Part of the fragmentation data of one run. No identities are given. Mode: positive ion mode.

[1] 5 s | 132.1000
88.076/999
114.091/126
120.024/100
80.874/53

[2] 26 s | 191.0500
129.959/999
144.982/985
145.990/948
175.049/638
116.987/404
119.003/224
175.964/157
162.993/151
145.027/138
146.998/138
162.956/110
98.977/87
119.012/75
116.996/72
163.037/70
126.972/54
136.006/48
85.969/40
100.992/38
164.001/34
119.995/26
120.024/23
128.911/22
130.885/22
113.988/22
116.900/21
130.076/21
50.964/19

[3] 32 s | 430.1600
385.103/999
320.919/915
318.922/499
208.953/203
342.019/141
319.927/130
368.077/120
120.023/120
413.076/99
360.028/82
210.951/77
131.004/63
356.036/57
299.851/57
297.685/56
284.792/55
241.305/55
124.937/52
124.041/51
315.733/50
144.158/50

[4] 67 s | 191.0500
129.959/999
144.982/992
145.990/809
116.987/461
175.049/448
119.003/222
175.964/206
146.998/135
98.977/126
162.993/124
145.027/118
162.956/114
163.037/94
116.996/60
119.011/54
147.969/34
164.000/32
126.983/32
100.992/31
158.050/29
62.021/28
161.958/27
82.897/26
163.050/24
184.199/24
77.999/24
108.141/24
115.984/23

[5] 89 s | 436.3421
391.285/999
120.024/134
337.231/134
336.227/111
337.972/105
418.325/96
322.916/88
324.912/88
226.191/68
418.108/56
284.327/55
298.798/53
293.103/52
319.898/52
144.838/52
268.795/51
155.108/49
405.778/47
276.928/47
381.850/47
248.183/46
394.807/45
146.069/44

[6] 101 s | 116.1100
98.096/999
72.081/111
110.883/66
60.092/59

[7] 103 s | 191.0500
129.959/999
144.982/953
145.990/740
175.049/458
116.987/395
119.003/195
175.964/180
146.998/144
162.993/110
116.996/80
145.027/75
98.977/68
162.956/68
120.024/58
147.969/53
119.012/50
163.038/42
164.000/39
128.999/35
90.980/33
100.992/31
92.962/27
130.966/27
55.943/27
101.127/27
97.946/25
65.039/24
94.859/23

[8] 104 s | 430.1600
320.919/999
385.103/591
318.922/378
208.953/152
342.018/117
413.077/101
319.925/89
210.951/71
117.995/46
110.971/40
124.034/38
142.935/36
409.834/36
338.299/33

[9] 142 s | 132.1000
88.076/999
120.024/226
114.091/117
113.964/48
113.959/29
113.956/23
113.940/20
115.050/20
128.042/19
82.097/15
61.079/14
84.947/14
82.958/14
53.982/14
86.107/13
75.935/13

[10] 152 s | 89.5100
77.999/999
71.068/574
87.004/482
82.997/447
72.044/215
86.063/80
52.908/75
72.025/74

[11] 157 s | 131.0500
112.956/999
98.047/132
120.024/95
89.940/41
113.035/39
114.055/31
104.034/30
97.040/26
114.042/26
119.951/22
90.055/17
113.071/16
92.989/15
70.910/14
58.046/13
72.955/13
54.894/12
82.104/12
66.077/11
69.045/11
98.886/11

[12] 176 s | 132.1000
88.076/999
120.024/497
113.964/298
114.091/109
88.956/99
113.957/95
113.941/52
103.955/52
114.066/49
70.101/44
113.951/44
99.103/42
109.956/42
58.979/41
128.134/40
119.973/39
76.082/37
112.844/37
119.030/36
93.027/36

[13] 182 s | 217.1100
155.070/999
199.096/465
173.081/442
111.044/59
111.080/40
83.085/23
120.024/19
129.055/16
157.134/13

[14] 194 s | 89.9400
77.999/999
87.004/522
82.996/449
68.993/112
72.044/79
73.052/66
57.008/44
76.970/43
53.029/35

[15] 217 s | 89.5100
77.999/999
82.996/697
87.004/632
68.993/152
72.044/57
66.944/37

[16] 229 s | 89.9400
77.999/999
87.004/472
82.996/443
68.993/159
72.044/60
60.057/35

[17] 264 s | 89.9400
77.999/999
87.004/601
82.997/496
68.994/173
72.044/119
73.052/70
71.033/66
69.023/59
71.066/58
67.932/52

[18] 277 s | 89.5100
77.999/999
87.004/623
82.996/574
68.993/145
72.044/76
87.105/34

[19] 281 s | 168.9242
125.974/999
168.925/814
120.024/199
151.075/103
127.039/101
150.915/77
139.953/60
136.063/47
123.081/43
86.060/34
126.977/33
105.935/27
72.935/27
140.860/27
64.074/25
124.067/25
148.061/23
79.889/23
138.993/23
151.038/22
140.067/22
74.908/21
84.077/21
109.886/21
51.935/20

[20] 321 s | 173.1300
155.070/999
155.118/633
114.091/415
111.044/234
86.084/224
156.102/149
112.076/145
132.040/136
87.092/130
120.024/124
150.050/108
130.967/96
129.061/66
129.000/65
130.045/64
131.950/53
113.964/51
142.980/50
131.974/48
112.956/47
96.081/43
148.055/42
88.076/40
126.909/39
85.921/37
141.970/36
132.003/32
86.028/30

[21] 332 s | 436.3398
391.285/999
337.233/145
418.326/118
336.227/109
226.192/75
210.168/61
209.164/51
343.729/50
227.194/50
249.810/49
425.302/48
336.045/47

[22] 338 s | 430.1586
385.103/999
320.919/335
342.018/144
318.922/137
368.076/68
413.078/51
360.029/45
208.954/42
341.018/38
320.152/28
346.790/28
319.018/27
326.837/24
108.102/24
368.924/23
120.864/23

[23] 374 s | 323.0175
304.024/999
305.028/78

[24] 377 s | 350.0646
322.035/999
350.066/720
304.025/141
340.046/21
307.024/16

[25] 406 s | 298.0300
218.989/999
279.897/400
253.129/171
280.874/114
217.982/76
140.071/64
287.259/44
179.943/37
261.155/35
76.101/35
120.033/35
203.996/34
188.985/32

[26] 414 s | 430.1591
385.103/999
413.078/186
320.919/125
368.075/73
318.923/64
386.839/53
404.847/42
402.061/31
395.065/31
132.048/26
258.190/24
237.086/24
152.987/24
340.108/24
140.986/23
212.923/23
107.124/23
332.905/23
108.852/22
107.871/22
420.896/22
260.138/21
403.058/21
346.961/19

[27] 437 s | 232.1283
204.045/999
176.050/144
144.077/117
205.048/106
214.143/97
188.984/89
146.093/66
212.969/62
69.900/55
137.878/52
147.982/50
111.103/49
68.018/48
225.973/48
65.898/44
107.992/44
185.797/44
108.895/43
164.818/42
182.819/42
183.093/41
64.953/40
118.001/38
53.998/38

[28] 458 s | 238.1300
98.060/999
219.979/301
221.103/245
194.000/159
138.055/88
191.948/67
139.063/65
80.050/45
146.082/39
193.073/36
85.925/29
122.962/28
191.961/27
141.012/25
173.794/24
65.091/23
169.091/23
118.023/22
109.097/22
106.854/22
91.062/22
59.000/21
56.896/20
104.916/20
75.938/19
225.238/19
225.233/18

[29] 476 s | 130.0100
120.024/999
86.018/105
78.997/29
88.981/18
111.997/11

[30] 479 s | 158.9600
120.024/999
140.953/758
158.963/709
106.992/166
138.034/151
116.976/118
118.008/112
132.024/107
136.019/77
150.034/45
141.024/26
96.961/21
114.013/17
78.997/17

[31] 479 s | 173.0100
120.024/999
155.003/818
173.014/775
138.034/193
129.024/81
78.997/57
130.008/54
87.997/52
155.070/35
147.034/34
90.997/34
145.019/29
146.003/26
148.018/18
154.969/17
131.992/15
163.029/12
118.008/11
163.969/11
149.970/10

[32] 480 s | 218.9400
218.943/999
200.932/630
120.024/613
138.034/102
202.017/14
201.008/12
160.019/10
192.003/8
173.992/7

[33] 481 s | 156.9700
120.024/999
138.964/334
138.034/154
113.964/25
130.008/13

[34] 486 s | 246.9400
246.937/999
228.927/614
120.024/324
138.034/36
229.040/10
223.919/7

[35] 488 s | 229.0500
120.024/999
218.943/235
200.932/146
138.034/133
211.041/93
184.979/83
229.051/80
202.948/78
210.916/73
184.937/59
211.029/29
202.990/26
210.876/24
201.045/20
219.978/15
210.945/12

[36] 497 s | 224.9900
120.024/999
206.975/569
138.034/73
194.938/21
147.044/20
105.033/20
206.917/18
207.045/16
140.107/15
215.947/14
210.979/13
201.974/11

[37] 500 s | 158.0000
106.992/999
116.976/826
120.024/781
114.091/140
138.034/129
114.013/57
130.008/52
139.963/49
78.997/27
140.107/21
125.003/21
138.963/14
113.964/12
148.019/10

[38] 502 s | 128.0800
120.024/999
83.060/131
101.071/11
83.013/10

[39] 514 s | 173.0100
155.003/999
173.014/943
120.024/482
131.950/84
155.070/84
138.034/74
129.024/41
126.971/24
111.044/24
142.967/24
149.961/23
145.019/23
154.861/17
155.030/16
130.008/14
155.026/14
146.003/11

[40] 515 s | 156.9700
138.964/999
120.024/848
113.964/269
138.034/143
94.966/44
112.956/20
111.984/15
140.107/14
112.976/14
130.008/13
112.979/12

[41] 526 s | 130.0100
120.024/999
86.018/197
78.997/51
88.981/36
111.997/22
99.948/20
84.044/20
130.008/14
96.961/12

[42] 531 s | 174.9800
120.024/999
138.034/151
133.008/134
157.983/83
147.015/65
130.967/58
157.019/57
118.008/43
165.025/26
112.956/25
157.007/25
115.943/24
136.019/19
174.980/16
156.962/16
155.003/13
156.968/12
132.055/11
135.035/11
130.979/11
152.949/10

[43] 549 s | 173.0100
155.003/999
120.024/998
173.014/949
155.070/170
131.951/111
126.972/103
142.966/91
138.034/57
111.044/46
149.961/37
154.861/36
129.024/31
114.971/25
154.969/22
145.019/21
155.030/17
128.951/17
96.961/16
124.956/16
155.026/15
163.030/13
78.997/13
146.003/12

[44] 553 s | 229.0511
120.024/999
211.041/168
229.051/119
138.034/78
184.979/75
210.945/51
211.029/39
201.045/33
202.990/32
108.044/27
210.933/27
218.943/24
217.883/14
200.932/14
187.030/13
226.889/12
202.948/12
156.970/11
210.968/11
193.031/11

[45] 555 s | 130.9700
120.024/999
112.956/435
130.966/238
86.018/26
119.951/11
89.940/11
78.997/11

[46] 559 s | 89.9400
77.999/999
87.004/583
82.996/426
83.086/67
51.901/60
80.972/53
68.076/49
65.947/47
50.938/47

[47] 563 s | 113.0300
100.004/999
77.999/772
82.997/752
95.049/530
90.998/521
85.040/505
57.021/384
72.937/376
104.865/314
60.925/298

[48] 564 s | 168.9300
120.024/999
123.948/306
158.963/288
141.066/287
140.953/241
127.008/175
125.974/173
145.019/127
139.943/95
138.034/93
142.008/82
150.915/81
160.040/38
128.012/38
124.951/30
151.075/29
102.997/27
124.948/26
124.040/25
161.057/24
149.920/23
73.973/22
105.039/21
76.986/19
151.895/19
75.054/18
117.973/18
55.029/18

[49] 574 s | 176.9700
120.024/999
148.051/613
153.947/371
162.952/220
133.040/204
158.961/170
106.029/163
176.972/127
144.941/115
149.054/105
149.039/100
133.007/82
138.034/81
121.101/70
134.043/66
159.080/62
120.056/61
159.019/57
170.950/56
158.951/53
121.039/51
105.045/48
158.974/48
113.964/45
132.995/44
131.024/39
159.117/37
105.013/35

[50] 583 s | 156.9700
138.964/999
120.024/917
113.964/230
94.966/207
112.976/58
122.972/34
126.956/33
112.956/23
138.034/22
113.018/16

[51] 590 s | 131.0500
120.024/999
112.956/717
86.018/16
78.997/14
89.940/11

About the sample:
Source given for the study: environmental samples
Acquired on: LTQ Orbitrap Velos Pro
Run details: microcosm type: biotic; time: day 28; health: hydraulic fracturing impacted; material: stream water; treatment: DBNPA biocide; setting: Alex Branch stream
Project: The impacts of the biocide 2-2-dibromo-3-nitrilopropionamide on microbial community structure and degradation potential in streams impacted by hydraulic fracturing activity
